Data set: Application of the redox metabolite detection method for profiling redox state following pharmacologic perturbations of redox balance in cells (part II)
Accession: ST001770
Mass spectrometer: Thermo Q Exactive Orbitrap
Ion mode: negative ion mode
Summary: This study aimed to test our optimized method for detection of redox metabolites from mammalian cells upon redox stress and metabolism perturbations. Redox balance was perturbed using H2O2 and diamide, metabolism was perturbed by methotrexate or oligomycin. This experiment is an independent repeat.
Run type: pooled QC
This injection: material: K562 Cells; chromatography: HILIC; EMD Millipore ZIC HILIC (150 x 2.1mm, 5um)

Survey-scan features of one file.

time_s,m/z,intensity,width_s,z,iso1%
5,148.924,1.1e5,4,-,-
9,137.941,9.6e5,52,1,4
9,122.036,1.2e5,16,-,-
11,110.000,2.4e5,16,-,-
11,184.938,9.5e4,24,-,-
15,136.949,9.9e4,33,-,-
18,91.022,6.7e5,27,-,-
20,73.029,3.8e5,37,-,-
21,176.047,5.7e4,25,-,-
23,216.854,1.0e6,7,-,-
23,81.046,6.8e5,22,-,-
23,165.935,6.8e5,6,-,-
23,134.895,6.4e5,30,-,-
23,133.945,4.2e5,19,-,-
23,114.934,4.0e5,36,-,-
23,107.036,3.9e5,9,-,-
23,125.929,3.7e5,6,-,-
23,294.831,3.5e5,6,1,31
23,217.854,2.2e5,9,-,-
23,161.914,2.2e5,9,-,-
23,94.005,1.9e5,10,-,-
23,316.779,1.8e5,4,1,30
23,131.037,1.7e5,19,-,-
23,137.036,1.7e5,27,-,-
23,83.025,1.6e5,10,-,-
23,201.906,1.4e5,9,-,-
23,86.000,1.4e5,22,-,-
23,146.000,1.3e5,21,-,-
23,214.859,1.0e5,7,-,-
23,183.031,9.7e4,12,-,-
23,299.776,7.4e4,4,-,-
23,107.942,7.3e4,12,-,-
23,151.026,6.8e4,9,-,-
23,148.052,6.0e4,12,-,-
24,117.929,8.5e5,19,1,9
24,256.846,2.3e5,7,-,-
24,316.890,1.3e5,69,-,-
24,136.052,7.7e4,22,-,-
24,135.895,7.5e4,9,-,-
24,328.017,7.4e4,13,1,23
24,238.913,6.6e4,13,-,-
24,278.828,6.2e4,9,-,-
24,257.846,5.8e4,7,-,-
27,244.875,1.2e5,79,-,-
39,156.943,5.9e4,8,-,-
42,195.906,1.1e5,91,-,-
45,143.108,7.4e5,20,-,-
47,81.046,7.1e5,9,-,-
57,156.943,5.8e4,10,-,-
59,81.046,7.1e5,13,-,-
62,117.929,4.7e5,10,-,-
65,86.000,7.6e4,28,-,-
65,165.935,6.7e4,28,-,-
67,81.046,6.5e5,9,-,-
67,161.914,8.8e4,28,-,-
73,154.943,6.1e4,36,-,-
80,117.929,3.8e5,22,-,-
80,105.936,7.6e4,72,-,-
82,188.939,3.0e5,69,-,-
82,272.019,5.9e4,25,-,-
86,228.932,2.0e5,56,-,-
89,312.011,8.3e4,44,-,-
89,206.950,6.2e4,54,-,-
91,294.904,7.1e4,39,-,-
93,123.902,6.5e4,49,-,-
95,429.374,7.4e4,9,-,-
96,465.305,2.9e5,8,1,32
97,885.555,9.2e5,9,1,52
97,883.540,8.6e5,9,1,50
97,861.556,8.3e5,11,1,67
97,746.515,7.6e5,11,-,-
97,835.535,7.5e5,13,-,-
97,722.517,6.8e5,17,-,-
97,834.531,6.5e5,11,-,-
97,836.549,6.0e5,9,-,-
97,745.505,4.8e5,9,-,-
97,788.550,4.6e5,13,-,-
97,760.519,4.6e5,13,-,-
97,892.576,4.2e5,9,1,53
97,833.522,3.5e5,9,-,-
97,762.514,3.4e5,13,-,-
97,720.501,3.4e5,11,1,64
97,280.135,2.8e5,8,2,53
97,911.570,2.6e5,9,-,-
97,272.119,2.4e5,8,2,23
97,772.534,2.4e5,9,-,-
97,367.359,1.6e5,8,-,-
97,393.769,1.6e5,6,-,-
97,366.346,1.4e5,9,-,-
97,311.296,1.4e5,9,-,-
97,379.753,1.4e5,6,2,38
97,392.761,1.3e5,6,-,-
97,684.266,1.3e5,4,-,-
97,417.263,1.2e5,6,-,-
97,463.767,1.1e5,4,-,-
97,463.265,1.0e5,6,-,-
97,253.145,8.3e4,5,-,-
97,449.249,8.1e4,9,1,29
97,363.327,6.4e4,6,-,-
97,335.296,6.3e4,6,-,-
